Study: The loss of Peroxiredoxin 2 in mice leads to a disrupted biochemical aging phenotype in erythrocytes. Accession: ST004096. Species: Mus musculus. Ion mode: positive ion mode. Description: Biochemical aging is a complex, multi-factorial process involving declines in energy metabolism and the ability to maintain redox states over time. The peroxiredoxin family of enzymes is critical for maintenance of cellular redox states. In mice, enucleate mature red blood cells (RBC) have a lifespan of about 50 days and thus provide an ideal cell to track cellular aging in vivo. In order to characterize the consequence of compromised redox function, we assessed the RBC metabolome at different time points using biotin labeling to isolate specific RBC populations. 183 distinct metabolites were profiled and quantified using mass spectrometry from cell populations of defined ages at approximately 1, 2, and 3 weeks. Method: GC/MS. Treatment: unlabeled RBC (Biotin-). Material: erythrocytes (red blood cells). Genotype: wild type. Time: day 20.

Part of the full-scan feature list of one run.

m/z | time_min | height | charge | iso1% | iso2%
145.0 | 15.23 | 6.6e4 | - | - | -
205.5 | 15.24 | 2.0e5 | - | - | -
280.3 | 15.24 | 1.6e5 | - | - | -
95.4 | 15.24 | 1.1e5 | - | - | -
266.1 | 15.24 | 1.1e5 | - | - | -
431.0 | 15.25 | 7.9e4 | - | - | -
96.8 | 15.25 | 9.2e4 | - | - | -
279.4 | 15.25 | 7.6e4 | - | - | -
129.1 | 15.25 | 6.9e4 | - | - | -
177.3 | 15.25 | 6.6e4 | - | - | -
401.1 | 15.26 | 1.0e5 | - | - | -
203.8 | 15.26 | 8.7e4 | - | - | -
146.3 | 15.27 | 1.2e5 | - | - | -
97.2 | 15.27 | 6.9e4 | - | - | -
266.7 | 15.27 | 1.2e5 | - | - | -
71.9 | 15.28 | 1.4e5 | - | - | -
253.2 | 15.28 | 9.0e4 | - | - | -
324.5 | 15.28 | 7.2e4 | - | - | -
326.1 | 15.28 | 1.2e5 | - | - | -
132.5 | 15.28 | 1.2e5 | - | - | -
249.0 | 15.28 | 1.1e5 | - | - | -
148.9 | 15.28 | 1.1e5 | - | - | -
71.1 | 15.28 | 8.3e4 | - | - | -
133.4 | 15.28 | 6.6e4 | - | - | -
340.3 | 15.28 | 8.4e4 | - | - | -
401.1 | 15.29 | 8.2e4 | - | - | -
103.0 | 15.29 | 7.0e4 | - | - | -
205.0 | 15.30 | 1.6e5 | - | - | -
145.2 | 15.30 | 7.1e4 | - | - | -
268.3 | 15.30 | 7.0e4 | - | - | -
190.2 | 15.30 | 7.6e4 | - | - | -
190.7 | 15.31 | 1.9e5 | - | - | -
265.1 | 15.31 | 1.6e5 | - | - | -
429.6 | 15.31 | 1.2e5 | - | - | -
134.2 | 15.31 | 9.8e4 | - | - | -
204.2 | 15.31 | 8.7e4 | - | - | -
72.2 | 15.31 | 1.9e5 | - | - | -
219.0 | 15.31 | 9.8e4 | - | - | -
116.5 | 15.32 | 7.4e4 | - | - | -
210.0 | 15.32 | 7.3e4 | - | - | -
339.9 | 15.32 | 6.8e4 | - | - | -
163.0 | 15.33 | 7.9e4 | - | - | -
133.4 | 15.33 | 1.3e5 | - | - | -
269.1 | 15.33 | 7.8e4 | - | - | -
266.2 | 15.34 | 7.1e4 | - | - | -
415.1 | 15.34 | 1.2e5 | 1 | 37 | -
326.3 | 15.35 | 1.1e5 | - | - | -
103.1 | 15.36 | 7.1e4 | - | - | -
96.6 | 15.36 | 7.8e4 | - | - | -
165.1 | 15.36 | 6.8e4 | - | - | -
253.1 | 15.36 | 6.6e4 | - | - | -
55.1 | 15.37 | 8.1e4 | - | - | -
489.0 | 15.37 | 6.5e4 | 1 | 31 | -
430.2 | 15.38 | 1.1e5 | - | - | -
223.2 | 15.38 | 9.1e4 | - | - | -
280.1 | 15.38 | 8.6e4 | - | - | -
121.1 | 15.38 | 7.0e4 | - | - | -
203.2 | 15.39 | 7.1e4 | - | - | -
338.8 | 15.39 | 7.2e4 | - | - | -
266.0 | 15.39 | 6.8e4 | - | - | -
220.6 | 15.40 | 7.7e4 | - | - | -
356.0 | 15.40 | 1.7e5 | - | - | -
204.1 | 15.40 | 1.0e5 | - | - | -
269.1 | 15.40 | 8.1e4 | - | - | -
91.1 | 15.40 | 6.7e4 | - | - | -
190.5 | 15.40 | 9.6e4 | - | - | -
177.3 | 15.40 | 6.6e4 | - | - | -
221.1 | 15.41 | 1.6e5 | - | - | -
354.8 | 15.41 | 1.1e5 | - | - | -
253.2 | 15.41 | 6.6e4 | - | - | -
326.1 | 15.42 | 1.1e5 | - | - | -
431.2 | 15.42 | 8.6e4 | - | - | -
474.9 | 15.42 | 6.7e4 | - | - | -
268.1 | 15.43 | 7.7e4 | - | - | -
204.9 | 15.43 | 1.4e5 | - | - | -
145.9 | 15.45 | 8.2e4 | - | - | -
429.1 | 15.45 | 2.0e5 | 1 | 47 | -
149.1 | 15.45 | 1.1e5 | - | - | -
210.1 | 15.45 | 8.1e4 | - | - | -
295.0 | 15.45 | 7.9e4 | - | - | -
115.1 | 15.45 | 7.0e4 | - | - | -
72.4 | 15.46 | 2.4e5 | - | - | -
278.4 | 15.46 | 6.7e4 | - | - | -
189.1 | 15.47 | 8.7e4 | - | - | -
354.8 | 15.47 | 1.4e5 | - | - | -
58.8 | 15.47 | 7.0e4 | - | - | -
132.1 | 15.47 | 6.8e4 | - | - | -
117.0 | 15.48 | 8.6e4 | - | - | -
283.5 | 15.48 | 1.0e5 | - | - | -
119.2 | 15.48 | 6.6e4 | - | - | -
328.0 | 15.49 | 9.6e4 | - | - | -
280.1 | 15.49 | 1.2e5 | - | - | -
134.2 | 15.49 | 7.4e4 | - | - | -
204.8 | 15.50 | 1.6e5 | - | - | -
197.2 | 15.50 | 1.1e5 | - | - | -
96.9 | 15.50 | 7.2e4 | - | - | -
401.0 | 15.50 | 8.1e4 | - | - | -
264.6 | 15.51 | 7.7e4 | - | - | -
284.1 | 15.51 | 6.7e4 | - | - | -
344.2 | 15.51 | 6.6e4 | - | - | -
205.8 | 15.51 | 2.4e5 | - | - | -
145.4 | 15.52 | 1.1e5 | - | - | -
190.2 | 15.52 | 8.6e4 | - | - | -
267.3 | 15.52 | 1.4e5 | - | - | -
177.0 | 15.52 | 1.2e5 | - | - | -
95.4 | 15.52 | 1.1e5 | - | - | -
428.8 | 15.52 | 9.5e4 | - | - | -
135.3 | 15.52 | 8.6e4 | - | - | -
146.3 | 15.53 | 1.3e5 | - | - | -
279.2 | 15.53 | 8.9e4 | - | - | -
415.4 | 15.53 | 7.9e4 | - | - | -
131.1 | 15.53 | 7.8e4 | - | - | -
431.1 | 15.54 | 9.4e4 | - | - | -
401.0 | 15.54 | 8.4e4 | 1 | 33 | -
279.8 | 15.54 | 8.1e4 | - | - | -
280.6 | 15.55 | 3.0e5 | - | - | -
204.3 | 15.55 | 1.1e5 | - | - | -
77.1 | 15.55 | 7.7e4 | - | - | -
266.1 | 15.55 | 7.6e4 | - | - | -
119.3 | 15.56 | 7.2e4 | - | - | -
179.0 | 15.57 | 7.6e4 | - | - | -
238.9 | 15.57 | 7.0e4 | - | - | -
429.0 | 15.57 | 2.1e5 | - | - | -
95.2 | 15.57 | 8.4e4 | - | - | -
237.0 | 15.57 | 6.5e4 | - | - | -
118.9 | 15.58 | 9.9e4 | - | - | -
356.2 | 15.58 | 8.6e4 | - | - | -
132.3 | 15.58 | 7.3e4 | - | - | -
253.1 | 15.59 | 9.4e4 | - | - | -
428.5 | 15.59 | 6.9e4 | - | - | -
328.0 | 15.59 | 6.6e4 | - | - | -
194.1 | 15.59 | 1.1e5 | - | - | -
115.1 | 15.60 | 6.9e4 | - | - | -
355.1 | 15.61 | 2.2e5 | - | - | -
91.1 | 15.62 | 7.6e4 | - | - | -
71.3 | 15.62 | 7.4e4 | - | - | -
222.6 | 15.62 | 6.8e4 | - | - | -
340.4 | 15.62 | 1.5e5 | - | - | -
249.0 | 15.63 | 9.0e4 | - | - | -
268.1 | 15.63 | 7.8e4 | - | - | -
130.9 | 15.63 | 7.8e4 | - | - | -
132.2 | 15.63 | 6.7e4 | - | - | -
416.8 | 15.63 | 6.5e4 | - | - | -
164.9 | 15.65 | 9.2e4 | - | - | -
315.2 | 15.65 | 6.7e4 | - | - | -
163.0 | 15.65 | 7.3e4 | - | - | -
195.2 | 15.65 | 6.6e4 | - | - | -
221.5 | 15.65 | 9.0e4 | - | - | -
416.0 | 15.65 | 6.8e4 | - | - | -
146.2 | 15.66 | 9.4e4 | - | - | -
328.1 | 15.66 | 7.8e4 | - | - | -
339.7 | 15.66 | 6.9e4 | - | - | -
147.9 | 15.67 | 9.2e4 | - | - | -
219.2 | 15.68 | 9.3e4 | - | - | -
134.1 | 15.68 | 9.0e4 | - | - | -
210.1 | 15.68 | 8.4e4 | - | - | -
430.0 | 15.69 | 7.4e4 | - | - | -
220.0 | 15.69 | 6.5e4 | - | - | -
77.1 | 15.70 | 9.0e4 | - | - | -
192.1 | 15.70 | 1.5e5 | - | - | -
340.2 | 15.71 | 1.2e5 | - | - | -
81.1 | 15.71 | 6.5e4 | - | - | -
72.3 | 15.71 | 2.5e5 | - | - | -
96.5 | 15.71 | 1.1e5 | - | - | -
265.9 | 15.71 | 7.9e4 | - | - | -
103.0 | 15.71 | 6.4e4 | - | - | -
190.2 | 15.72 | 7.5e4 | - | - | -
134.4 | 15.72 | 6.8e4 | - | - | -
284.2 | 15.72 | 8.5e4 | - | - | -
176.7 | 15.72 | 7.5e4 | - | - | -
354.7 | 15.73 | 9.3e4 | - | - | -
195.2 | 15.73 | 8.3e4 | - | - | -
326.1 | 15.73 | 9.2e4 | - | - | -
401.1 | 15.74 | 6.9e4 | - | - | -
222.2 | 15.74 | 8.5e4 | - | - | -
133.5 | 15.75 | 1.0e5 | - | - | -
95.4 | 15.75 | 1.1e5 | - | - | -
251.0 | 15.75 | 1.1e5 | - | - | -
132.2 | 15.75 | 8.9e4 | - | - | -
295.0 | 15.75 | 6.5e4 | - | - | -
430.2 | 15.76 | 1.4e5 | - | - | -
339.1 | 15.76 | 1.0e5 | - | - | -
163.1 | 15.77 | 8.7e4 | - | - | -
149.1 | 15.77 | 1.4e5 | - | - | -
311.0 | 15.77 | 7.5e4 | - | - | -
278.2 | 15.78 | 6.7e4 | - | - | -
146.2 | 15.78 | 8.6e4 | - | - | -
279.6 | 15.78 | 7.4e4 | - | - | -
266.3 | 15.79 | 8.7e4 | - | - | -
78.1 | 15.79 | 7.8e4 | - | - | -
269.3 | 15.79 | 7.6e4 | - | - | -
194.1 | 15.79 | 7.6e4 | - | - | -
189.2 | 15.79 | 8.9e4 | - | - | -
204.2 | 15.79 | 8.8e4 | - | - | -
71.5 | 15.79 | 7.7e4 | - | - | -
254.2 | 15.79 | 6.9e4 | - | - | -
69.2 | 15.79 | 6.5e4 | - | - | -
148.1 | 15.80 | 1.5e5 | - | - | -
280.2 | 15.80 | 1.3e5 | - | - | -
326.1 | 15.80 | 7.6e4 | - | - | -
